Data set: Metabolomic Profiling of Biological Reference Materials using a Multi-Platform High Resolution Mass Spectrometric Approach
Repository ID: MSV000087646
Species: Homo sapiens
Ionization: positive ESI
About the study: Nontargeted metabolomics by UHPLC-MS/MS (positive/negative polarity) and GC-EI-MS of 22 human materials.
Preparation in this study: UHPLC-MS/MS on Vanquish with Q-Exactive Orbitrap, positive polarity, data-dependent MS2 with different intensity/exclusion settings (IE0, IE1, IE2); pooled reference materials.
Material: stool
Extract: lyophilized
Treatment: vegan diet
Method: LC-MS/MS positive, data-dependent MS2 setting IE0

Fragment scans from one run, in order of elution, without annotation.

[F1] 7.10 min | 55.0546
53.0025, 18.2
53.0389, 40.2
55.0545, 100.0

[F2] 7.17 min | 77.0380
50.0156, 20.0
51.0233, 100.0
53.0389, 29.9
77.0386, 37.6

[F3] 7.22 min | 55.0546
53.0025, 14.0
53.0389, 35.8
55.0546, 100.0

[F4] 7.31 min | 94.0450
50.9669, 4.2
53.0390, 13.1
71.0291, 100.0
80.0344, 62.2

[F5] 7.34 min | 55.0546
53.0025, 13.7
53.0389, 39.5
55.0546, 100.0

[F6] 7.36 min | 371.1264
146.0273, 4.5
158.0271, 5.5
167.0702, 64.9
179.0166, 8.6
181.0316, 8.0
191.0706, 5.4
207.0891, 6.1
208.0965, 10.5
211.0417, 8.4
213.0582, 14.6
223.0200, 4.0
223.0423, 100.0
250.1065, 4.6
280.0641, 4.7
300.0898, 18.4
312.0895, 48.7
353.1815, 74.4
371.1284, 17.7

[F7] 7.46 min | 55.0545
53.0025, 17.4
53.0389, 36.2
55.0545, 100.0

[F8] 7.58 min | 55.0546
51.0233, 1.4
53.0026, 16.8
53.0389, 35.9
55.0546, 100.0

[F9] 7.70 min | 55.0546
53.0026, 16.3
53.0389, 37.0
55.0546, 100.0

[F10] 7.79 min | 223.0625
106.0286, 3.4
139.0390, 13.5
149.0590, 2.9
159.0992, 3.0
161.0589, 3.0
163.0389, 56.4
163.0748, 7.2
176.1064, 5.6
177.0528, 5.5
177.0665, 4.8
177.1105, 62.1
181.0490, 24.7
195.0760, 6.4
199.9979, 3.2
205.0984, 4.5
223.0603, 100.0

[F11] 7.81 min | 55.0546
51.0233, 1.4
53.0026, 18.0
53.0389, 32.3
55.0545, 100.0

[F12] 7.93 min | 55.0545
51.0233, 1.9
53.0026, 18.3
53.0389, 35.4
55.0545, 100.0

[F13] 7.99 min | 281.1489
195.1134, 5.1
281.1498, 100.0

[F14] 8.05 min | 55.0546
53.0025, 16.6
53.0389, 37.3
55.0546, 100.0

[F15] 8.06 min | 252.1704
112.0757, 6.4
123.0916, 100.0
130.0862, 27.6
135.0917, 10.8
234.1599, 23.2

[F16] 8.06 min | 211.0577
56.9648, 4.8
57.0604, 5.0
111.0917, 13.2
211.0576, 100.0

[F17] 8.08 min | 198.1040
125.0886, 7.7
153.1109, 19.9
154.0868, 100.0
155.0901, 16.0
180.0932, 6.2
198.1039, 73.6

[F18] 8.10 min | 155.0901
72.9371, 4.3
113.9636, 10.1
126.0919, 100.0
131.9742, 5.7
155.0902, 64.4

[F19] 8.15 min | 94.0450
53.0389, 13.8
71.0291, 100.0
80.0344, 48.0
92.0524, 6.8

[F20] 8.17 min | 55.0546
51.0232, 1.7
53.0026, 17.2
53.0389, 33.1
55.0545, 100.0

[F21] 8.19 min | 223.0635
53.9645, 3.6
86.0970, 3.9
87.0440, 6.5
90.0981, 4.8
92.0800, 4.8
120.0797, 6.2
161.0593, 7.2
163.0751, 23.2
177.0538, 5.7
177.0899, 6.8
223.0611, 100.0

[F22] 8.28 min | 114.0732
71.0291, 4.1
72.0808, 8.9
72.9371, 100.0
73.0468, 16.5
90.9476, 65.6
91.0573, 74.6
108.9582, 17.1

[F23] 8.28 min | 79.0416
52.0311, 11.1
53.0025, 53.2
53.0389, 3.6
55.0182, 17.1
56.9651, 53.2
67.5100, 11.1
76.5151, 12.4
79.0416, 100.0

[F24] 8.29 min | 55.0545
51.0233, 1.6
53.0025, 17.9
53.0389, 36.5
55.0545, 100.0

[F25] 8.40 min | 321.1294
53.9706, 25.6
101.0380, 27.1
188.0711, 100.0
233.0692, 61.2
246.0496, 28.5
251.0797, 61.5
277.0950, 99.9
303.1355, 68.9

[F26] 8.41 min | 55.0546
53.0026, 14.1
53.0389, 37.5
55.0546, 100.0

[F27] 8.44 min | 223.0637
57.9860, 6.7
74.0979, 8.6
97.8921, 7.1
123.0915, 12.4
177.0911, 13.9
177.1264, 7.2
182.0814, 28.1
207.0327, 12.2
223.0617, 100.0

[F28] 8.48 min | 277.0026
55.9347, 6.9
231.1130, 14.9
235.9770, 6.4
253.9867, 100.0
271.9972, 69.9

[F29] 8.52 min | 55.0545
53.0026, 16.6
53.0389, 35.5
55.0546, 100.0

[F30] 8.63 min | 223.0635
54.9764, 5.1
55.0395, 5.6
55.9576, 5.5
92.0782, 7.3
137.0594, 13.1
149.0598, 9.1
161.0597, 16.6
163.0751, 56.0
177.0544, 48.3
177.0907, 15.7
199.9975, 6.5
205.0493, 43.2
205.0851, 12.3
223.0620, 100.0

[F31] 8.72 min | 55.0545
53.0026, 15.6
53.0389, 37.5
55.0545, 100.0

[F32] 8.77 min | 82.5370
53.0025, 6.3
55.0182, 4.5
55.0545, 39.1
58.9981, 16.6
60.0215, 4.8
69.0268, 4.6
71.0291, 100.0
77.0084, 16.6
80.0343, 62.8
80.0575, 5.0

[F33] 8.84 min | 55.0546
51.0234, 1.9
53.0025, 18.2
53.0389, 39.8
55.0545, 100.0

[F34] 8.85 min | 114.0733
72.0808, 9.9
72.9371, 99.4
73.0468, 23.0
90.9476, 61.2
91.0573, 100.0
108.9582, 15.5

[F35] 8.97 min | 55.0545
53.0025, 13.7
53.0389, 34.3
55.0545, 100.0

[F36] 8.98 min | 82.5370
53.0026, 4.5
55.0546, 32.5
58.9981, 12.2
71.0291, 100.0
77.0083, 8.7
80.0344, 43.4

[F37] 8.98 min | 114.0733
71.0291, 5.2
72.0808, 9.1
72.9372, 85.6
73.0468, 23.5
90.9477, 54.9
91.0573, 100.0
108.9583, 14.1

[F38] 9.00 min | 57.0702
53.0026, 100.0

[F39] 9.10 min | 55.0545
51.0233, 2.0
53.0025, 17.0
53.0389, 37.7
55.0546, 100.0

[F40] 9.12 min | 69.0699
53.0025, 100.0
69.0698, 31.3
